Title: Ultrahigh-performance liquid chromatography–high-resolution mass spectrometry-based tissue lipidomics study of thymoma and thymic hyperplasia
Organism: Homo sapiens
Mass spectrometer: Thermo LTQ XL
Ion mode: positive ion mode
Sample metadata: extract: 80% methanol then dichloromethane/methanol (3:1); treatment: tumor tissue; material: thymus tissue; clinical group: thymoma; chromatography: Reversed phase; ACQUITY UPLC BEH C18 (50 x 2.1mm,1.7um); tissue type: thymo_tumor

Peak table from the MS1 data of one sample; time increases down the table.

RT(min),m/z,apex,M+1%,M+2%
5.52,338.341,1.5e4,24,-
5.52,384.934,1.5e4,-,-
5.52,251.143,7.9e3,-,-
5.52,238.094,7.8e3,-,-
5.52,487.038,5.1e3,-,-
5.54,250.956,6.3e4,-,-
5.54,113.107,5.1e4,4,-
5.54,378.999,7.7e3,-,-
5.54,198.708,5.8e3,-,-
5.54,766.536,5.0e3,35,-
5.54,406.916,4.9e3,-,-
5.55,800.577,4.2e3,-,-
5.57,832.582,2.0e4,46,13
5.57,803.595,8.2e3,25,-
5.57,502.314,4.7e3,-,-
5.59,196.821,8.2e3,-,-
5.59,923.642,4.8e3,99,-
5.61,104.106,2.9e4,-,-
5.61,738.504,6.4e3,62,-
5.61,768.551,5.7e3,54,-
5.61,827.660,4.6e3,54,-
5.61,359.370,4.5e3,-,-
5.62,703.572,9.2e3,35,-
5.62,294.981,8.9e3,-,-
5.62,784.545,7.7e3,37,-
5.64,103.122,2.6e4,-,-
5.64,386.376,8.7e3,-,-
5.64,902.131,7.7e3,-,-
5.64,600.590,5.6e3,41,-
5.64,325.219,5.1e3,-,-
5.64,201.008,4.4e3,-,-
5.66,842.586,9.7e3,48,-
5.66,198.704,4.4e3,-,-
5.68,466.532,1.2e4,34,-
5.68,457.434,4.8e3,-,-
5.68,531.348,4.7e3,-,-
5.69,876.557,3.7e4,47,12
5.73,901.630,5.9e3,-,-
5.75,721.582,6.0e3,44,-
5.75,131.117,4.4e3,-,-
5.77,902.571,8.3e3,54,-
5.77,692.519,7.2e3,-,-
5.77,470.418,5.2e3,-,-
5.77,856.582,5.0e3,47,-
5.77,519.428,4.9e3,48,-
5.78,137.045,2.1e4,-,-
5.78,556.564,1.2e4,36,-
5.80,628.491,6.1e3,41,-
5.86,540.580,7.4e3,-,-
5.86,429.223,4.3e3,-,-
5.87,661.640,6.6e3,-,-
5.87,198.705,6.0e3,-,-
5.87,640.565,4.7e3,54,-
5.91,832.581,2.7e4,47,15
5.91,135.135,9.9e3,-,-
5.91,824.576,8.0e3,51,-
5.91,541.573,7.8e3,-,-
5.91,541.496,7.1e3,37,-
5.91,715.571,4.9e3,-,-
5.92,541.550,1.7e4,-,-
5.92,541.512,1.6e4,19,-
5.92,196.821,9.8e3,-,-
5.92,718.534,5.5e3,-,-
5.92,429.230,4.3e3,-,-
5.94,540.520,6.2e4,28,5
5.94,540.511,4.1e4,43,7
5.94,540.562,2.6e4,39,-
5.94,768.550,2.4e4,46,9
5.94,764.519,2.0e4,54,12
5.94,540.486,1.4e4,23,-
5.94,540.589,1.1e4,42,-
5.94,826.592,9.6e3,-,-
5.94,567.551,4.2e3,-,-
5.96,540.456,9.7e3,39,-
5.96,540.611,9.0e3,-,-
6.01,566.547,9.3e3,-,-
6.03,524.503,4.4e3,-,-
6.03,738.503,4.2e3,-,-
6.04,794.566,1.0e4,38,-
6.04,536.234,5.9e3,52,-
6.04,536.071,5.2e3,-,-
6.04,536.252,5.1e3,-,-
6.06,536.131,1.5e4,48,35
6.06,536.104,9.6e3,43,-
6.06,536.219,8.5e3,42,-
6.06,536.225,7.8e3,39,-
6.06,536.094,6.3e3,-,-
6.08,537.182,2.4e4,34,20
6.08,537.142,2.3e4,-,-
6.08,719.566,1.5e4,41,13
6.08,196.824,9.8e3,-,-
6.08,198.712,6.6e3,-,-
6.08,539.141,4.7e3,-,-
6.09,537.127,7.4e3,-,-
6.09,134.043,6.8e3,-,-
6.09,134.293,4.3e3,-,-
6.13,536.200,1.4e4,51,38
6.13,536.213,8.3e3,-,-
6.13,537.196,7.4e3,-,-
6.13,536.049,4.3e3,-,-
6.13,835.591,4.3e3,-,-
6.14,538.137,8.3e3,-,-
6.14,102.125,6.7e3,-,-
6.14,631.493,4.9e3,-,-
6.14,632.606,4.2e3,-,-
6.16,240.268,1.3e4,-,-
6.16,536.244,4.4e3,-,-
6.18,540.168,8.6e3,42,-
6.18,684.200,4.6e3,-,-
6.21,572.503,7.7e3,-,-
6.21,196.824,7.5e3,-,-
6.21,549.409,4.4e3,33,-
6.23,740.519,8.3e3,49,-
6.25,744.552,6.6e4,34,7
6.25,808.600,6.5e3,-,-
6.25,806.607,5.8e3,-,-
6.27,730.534,1.0e4,50,-
6.28,600.517,1.2e4,-,-
6.32,760.198,1.6e4,63,42
6.34,576.547,1.7e4,44,-
6.34,556.527,4.8e3,-,-
6.35,113.107,4.5e4,-,-
6.35,858.597,2.4e4,45,11
6.35,770.566,1.6e4,49,-
6.39,832.583,5.6e4,37,10
6.39,115.122,3.8e4,-,-
6.41,792.586,8.4e3,-,-
6.48,660.637,1.5e4,-,-
6.56,510.486,1.4e4,27,-
6.57,703.623,1.3e4,60,-
6.57,703.685,6.2e3,36,-
6.59,773.536,5.9e4,34,9
6.59,841.521,7.6e3,42,-
6.59,813.527,4.2e3,-,-
6.61,725.553,4.4e4,28,9
6.61,175.896,1.0e4,-,-
6.61,766.571,7.4e3,37,-
6.61,907.514,7.3e3,53,-
6.61,685.564,4.6e3,-,-
6.61,704.673,4.3e3,-,-
6.61,176.146,4.3e3,-,-
6.62,715.549,1.4e4,92,-
6.64,703.542,3.0e4,44,13
6.64,703.498,1.2e4,45,-
6.64,776.576,7.4e3,59,-
6.64,703.426,6.5e3,93,-
6.66,703.534,1.9e4,69,-
6.66,703.411,4.4e3,97,-
6.67,612.590,9.5e3,42,34
6.67,703.661,7.2e3,-,-
6.69,704.633,7.6e3,-,-
6.69,538.171,6.1e3,-,-
6.69,703.488,5.8e3,-,-
6.71,862.622,5.0e4,50,13
6.71,536.502,3.0e4,34,-
6.73,707.558,5.6e3,-,-
6.74,581.559,9.5e3,39,-
6.74,122.125,6.3e3,-,-
6.74,198.709,6.3e3,-,-
6.76,782.367,5.4e3,-,-
6.76,790.549,4.5e3,-,-
6.78,782.608,4.0e4,-,-
6.78,782.517,2.2e4,52,13
6.78,782.416,8.8e3,79,-
6.78,783.721,5.2e3,-,-
6.78,794.842,4.8e3,-,-
6.79,782.600,6.6e4,49,15
6.79,782.533,5.3e4,58,17
6.79,783.535,2.5e4,38,-
6.79,782.432,1.0e4,-,-
6.79,782.692,1.0e4,56,-
6.79,195.770,4.7e3,-,-
6.79,755.050,4.7e3,94,-
6.79,782.285,4.5e3,-,-
6.81,804.548,3.5e4,44,10
6.81,790.534,2.4e4,54,14
6.81,783.673,8.9e3,-,-
6.81,793.556,6.8e3,62,-
6.81,966.521,6.6e3,81,-
6.81,195.895,6.5e3,-,-
6.81,794.831,4.7e3,-,-
6.82,195.645,1.3e4,14,-
6.82,783.495,7.7e3,-,-
6.82,198.712,7.5e3,-,-
6.82,782.881,6.6e3,-,-
6.82,938.527,5.9e3,62,-
6.82,782.251,5.6e3,104,-
6.82,796.580,5.5e3,-,-
6.82,782.323,4.7e3,219,-
6.84,898.534,1.8e4,59,22
6.84,870.539,6.5e3,56,-
6.84,782.788,6.5e3,-,-
6.84,782.308,5.8e3,-,-
6.84,592.563,5.7e3,-,-
6.84,782.822,5.5e3,-,-
6.84,782.294,4.3e3,130,-
6.86,782.618,2.7e4,42,33
6.86,783.618,1.4e4,30,-
6.86,196.826,1.1e4,-,-
6.86,820.581,1.0e4,37,-
6.86,732.519,6.1e3,-,-
6.87,783.607,2.8e4,32,-
6.87,554.548,1.2e4,41,-
6.87,782.442,6.7e3,-,-
6.87,830.563,6.3e3,72,-
6.89,782.506,1.4e4,-,-
6.89,732.585,7.0e3,-,-
6.89,732.526,6.7e3,-,-
6.89,658.622,4.6e3,-,-
6.91,924.550,6.4e3,-,-
6.91,523.598,5.8e3,-,-
6.91,742.572,5.3e3,-,-
6.91,202.148,4.3e3,-,-
6.94,808.536,5.3e3,49,-
6.96,522.595,9.1e3,-,-
6.96,196.820,8.0e3,20,-
6.96,924.265,5.0e3,81,59
6.96,754.573,4.2e3,-,-
6.97,150.112,6.2e3,-,-
6.99,359.370,4.6e3,-,-
7.01,324.216,1.8e4,13,-
7.06,187.126,5.4e3,-,-
7.10,758.473,2.2e4,-,-
7.10,539.165,5.1e3,-,-
7.11,758.639,2.8e4,37,19
7.11,758.412,1.4e4,51,-
7.11,759.658,1.0e4,47,-
7.13,759.537,3.7e4,44,-
7.13,874.535,3.3e4,43,18
7.13,758.432,1.4e4,73,-
7.13,196.823,1.4e4,-,-
7.13,942.522,1.1e4,60,-
7.13,758.377,8.4e3,163,-
7.13,758.339,7.5e3,87,-
7.13,758.322,6.4e3,-,-
7.13,758.774,6.1e3,-,-
7.13,759.720,5.9e3,-,-
7.13,758.877,5.8e3,-,-
7.13,758.860,4.7e3,74,-
7.13,758.140,4.5e3,-,-
7.13,758.993,4.4e3,-,-
7.13,758.178,4.4e3,-,-
7.14,780.548,5.2e4,43,-
7.14,759.608,4.1e4,-,-
7.14,758.631,3.0e4,51,18
7.14,758.507,2.9e4,55,20
7.14,758.524,2.7e4,-,-
7.14,758.666,2.1e4,48,23
7.14,758.481,1.8e4,51,-
7.14,759.506,1.6e4,36,-
7.14,759.480,1.4e4,-,-
7.14,846.540,1.0e4,40,-
7.14,564.533,7.5e3,44,-
7.14,758.285,6.2e3,-,-
7.14,915.530,6.0e3,-,-
7.14,759.712,5.8e3,46,-
7.14,758.169,5.5e3,-,-
7.14,777.537,5.2e3,-,-
7.14,758.250,4.7e3,76,-
7.14,758.108,4.4e3,-,-
7.14,758.956,4.4e3,-,-
7.14,918.560,4.2e3,-,-
7.16,759.688,8.9e3,-,-
7.16,273.493,8.7e3,-,-
7.16,189.770,7.3e3,-,-
7.16,758.867,6.5e3,62,-
7.16,758.938,6.2e3,83,-
7.16,758.850,6.0e3,66,-
7.16,758.213,5.7e3,-,-
7.16,758.948,5.2e3,134,-
7.16,837.605,4.8e3,-,-
7.16,758.982,4.6e3,79,-
7.16,758.922,4.4e3,150,-
7.16,861.616,4.4e3,-,-
7.16,180.080,4.3e3,-,-
7.16,759.402,4.2e3,-,-
7.18,189.645,1.9e4,14,-
7.18,198.712,9.1e3,-,-
7.18,596.166,8.7e3,48,-
7.18,769.556,8.7e3,92,-
7.18,189.895,8.4e3,-,-
7.18,758.329,8.2e3,62,-
7.18,759.440,7.4e3,-,-
7.18,796.521,6.0e3,47,-
7.18,429.298,5.7e3,-,-
7.18,1172.329,5.5e3,87,-
7.18,758.314,5.3e3,96,-
7.18,758.244,5.3e3,68,-
7.18,761.001,5.3e3,-,-
7.18,758.219,4.7e3,-,-
7.18,759.808,4.3e3,-,-
7.19,196.824,1.5e4,-,-
7.19,759.472,8.8e3,-,-
7.19,793.547,7.8e3,71,-
7.19,758.275,6.4e3,132,-
7.19,702.577,6.2e3,-,-
7.19,758.235,5.7e3,62,-
7.19,758.305,5.7e3,150,-
7.19,759.752,5.3e3,-,-
7.19,965.922,4.9e3,-,-
7.19,758.899,4.8e3,96,-
7.19,758.905,4.6e3,77,-
7.21,758.615,3.4e4,26,35
7.21,758.516,2.9e4,-,-
7.21,758.655,2.3e4,42,-
7.21,759.619,1.6e4,24,-
7.21,759.634,1.5e4,-,-
7.21,759.464,1.1e4,-,-
7.21,914.526,7.7e3,-,-
7.21,758.354,7.5e3,211,-
7.21,198.714,5.3e3,-,-
7.21,1008.514,4.6e3,-,-
7.21,760.520,4.2e3,-,-
7.23,720.553,6.9e4,39,8
7.23,758.502,2.7e4,-,-
7.23,762.577,1.8e4,-,-
7.23,784.545,1.3e4,48,-
7.24,836.540,2.8e4,47,11
7.24,745.630,9.5e3,65,-
7.24,198.709,8.7e3,-,-
7.24,690.505,7.9e3,-,-
7.24,794.834,6.2e3,-,-
7.24,228.149,5.4e3,-,-
7.24,759.730,5.1e3,-,-
7.24,196.148,4.7e3,-,-
7.24,539.164,4.4e3,-,-
7.26,717.589,5.0e4,41,10
7.26,196.827,1.3e4,-,-
7.26,820.581,1.2e4,57,-
7.26,784.650,6.7e3,-,-
7.27,784.557,1.6e4,44,-
7.27,759.535,1.5e4,-,-
7.27,785.612,8.4e3,-,-
7.27,784.528,6.5e3,-,-
7.27,784.511,5.3e3,-,-
7.29,784.615,1.7e4,53,-
7.29,784.521,6.8e3,-,-
7.29,784.641,5.9e3,-,-
7.29,807.569,5.2e3,-,-
7.29,762.501,4.3e3,-,-
7.32,784.621,1.3e4,69,-
7.34,430.407,1.1e4,-,-
7.36,540.532,1.1e4,35,-
7.37,792.587,3.6e4,40,12
7.39,545.458,5.0e3,-,-
7.41,660.554,2.1e4,38,11
7.41,632.522,1.9e4,41,-
7.41,818.602,1.7e4,49,15
7.41,579.580,4.4e3,-,-
7.43,573.490,4.2e3,-,-
7.44,708.597,5.5e3,-,-
7.46,196.824,7.4e3,-,-
7.48,429.404,7.2e4,-,-
7.50,240.180,5.6e3,-,-
7.51,436.341,5.9e4,-,-
7.51,100.512,1.4e4,-,-
7.51,932.618,7.3e3,-,-
7.53,494.564,1.9e4,31,-
7.53,860.612,1.4e4,62,18
7.53,158.117,4.7e3,-,-
7.55,569.558,5.1e3,37,-
7.57,524.502,1.8e4,29,-
7.57,808.661,5.1e3,53,-
7.57,933.622,4.2e3,-,-
7.60,150.112,6.1e3,-,-
7.60,198.705,4.2e3,-,-
7.62,784.633,8.8e3,51,-
7.62,784.659,5.8e3,-,-
7.62,134.986,5.8e3,-,-
7.62,139.049,5.0e3,-,-
7.62,784.506,4.6e3,-,-
7.64,784.610,2.3e4,-,-
7.64,780.631,4.5e3,-,-
7.64,157.133,4.2e3,-,-
7.66,806.564,1.3e4,-,-
7.66,792.550,8.8e3,52,-
7.66,784.533,7.3e3,54,-
7.66,900.551,6.1e3,-,-
7.66,784.490,5.3e3,-,-
7.66,784.690,4.9e3,-,-
7.67,196.148,5.6e3,-,-
7.67,720.571,4.3e3,-,-
7.72,785.627,7.6e3,30,-
7.72,638.606,5.1e3,53,-
7.74,762.525,5.8e3,-,-
7.74,632.606,5.0e3,-,-
7.76,693.559,7.4e3,27,-
7.78,600.497,4.7e3,-,-
7.79,812.541,6.6e4,38,8
7.79,614.187,8.5e3,-,-
7.81,692.556,1.6e4,-,-
7.83,838.555,1.0e4,58,-
7.85,822.596,1.5e4,54,-
7.85,196.827,1.1e4,-,-
7.85,768.573,9.2e3,-,-
7.85,822.612,4.8e3,-,-
7.86,740.542,1.1e4,48,-
7.86,743.603,4.5e3,-,-
7.88,198.709,7.3e3,-,-
7.90,610.248,1.6e4,46,-
